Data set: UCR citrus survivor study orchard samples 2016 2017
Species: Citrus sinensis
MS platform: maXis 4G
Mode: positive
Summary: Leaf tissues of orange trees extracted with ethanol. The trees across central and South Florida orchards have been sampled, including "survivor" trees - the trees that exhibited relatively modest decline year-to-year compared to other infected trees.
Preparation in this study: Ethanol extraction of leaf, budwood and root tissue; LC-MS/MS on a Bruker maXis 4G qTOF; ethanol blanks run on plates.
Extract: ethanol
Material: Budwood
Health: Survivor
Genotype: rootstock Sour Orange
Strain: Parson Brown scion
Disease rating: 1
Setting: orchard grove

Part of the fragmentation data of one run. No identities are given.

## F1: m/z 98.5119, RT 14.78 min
MAJOR (20-100%): 87.004	96.009 | MODERATE (5-20%): 77.998	86.005	90.947	95.012	97.009 | MINOR (0-5%): 78.997	86.103	88.007	88.022	90.041

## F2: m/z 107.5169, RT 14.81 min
MAJOR (20-100%): 86.007	87.004	95.011 | MODERATE (5-20%): 77.002	88.105	88.955	89.057	96.009	96.987	97.008	98.010 | MINOR (0-5%): 88.934	93.018	98.938

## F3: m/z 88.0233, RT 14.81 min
MAJOR (20-100%): 77.998	83.000	86.007	88.020 | MODERATE (5-20%): 81.937

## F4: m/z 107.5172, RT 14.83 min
MAJOR (20-100%): 86.007	95.011 | MODERATE (5-20%): 77.001	77.999	88.954	96.007	98.015	99.106

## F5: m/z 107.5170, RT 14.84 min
MAJOR (20-100%): 86.006	87.004	95.010	96.009	104.018 | MODERATE (5-20%): 77.999	95.115	98.015	99.011

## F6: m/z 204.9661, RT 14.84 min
MAJOR (20-100%): 114.970	119.958	131.027	141.960	143.999	149.086	150.984	160.016	164.059	169.019	172.025	178.024	181.031	182.965	185.063	186.957	190.036	192.035

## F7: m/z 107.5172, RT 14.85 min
MAJOR (20-100%): 77.004	86.008	95.012	96.010	98.009 | MODERATE (5-20%): 82.000	85.934	86.033	87.005	94.954	99.013	104.035

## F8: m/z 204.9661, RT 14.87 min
MAJOR (20-100%): 160.017	172.025	176.014	192.036	193.954	194.981	204.966 | MODERATE (5-20%): 84.963	115.980	154.977	158.004	159.945	163.003	180.942	181.934	186.961	187.066	191.060

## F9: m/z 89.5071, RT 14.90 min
MAJOR (20-100%): 87.004 | MODERATE (5-20%): 78.000	86.004 | MINOR (0-5%): 86.946	86.975

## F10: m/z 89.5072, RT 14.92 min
MAJOR (20-100%): 87.004 | MINOR (0-5%): 77.999	79.019	82.996	86.007	86.946

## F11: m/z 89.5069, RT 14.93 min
MAJOR (20-100%): 87.004 | MINOR (0-5%): 78.002	86.007	86.954	87.031	87.096

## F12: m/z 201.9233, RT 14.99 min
MAJOR (20-100%): 114.971	124.964	128.950	135.942	146.959	153.951	158.962	176.971 | MODERATE (5-20%): 96.941	115.973	117.937	118.945	159.966	177.970	181.951	186.957	196.989	200.112

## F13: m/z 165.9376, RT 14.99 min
MAJOR (20-100%): 84.960	126.970	143.996 | MODERATE (5-20%): 86.968	89.928	91.048	91.953	94.030	102.970	115.004	125.986	142.966	159.972	163.965

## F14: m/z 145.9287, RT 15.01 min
MAJOR (20-100%): 84.961	122.019 | MODERATE (5-20%): 78.992	85.974	90.950	90.959	104.012	105.955	114.972	118.961	120.040	121.965	124.017	126.974	128.950	131.957	135.947	144.107
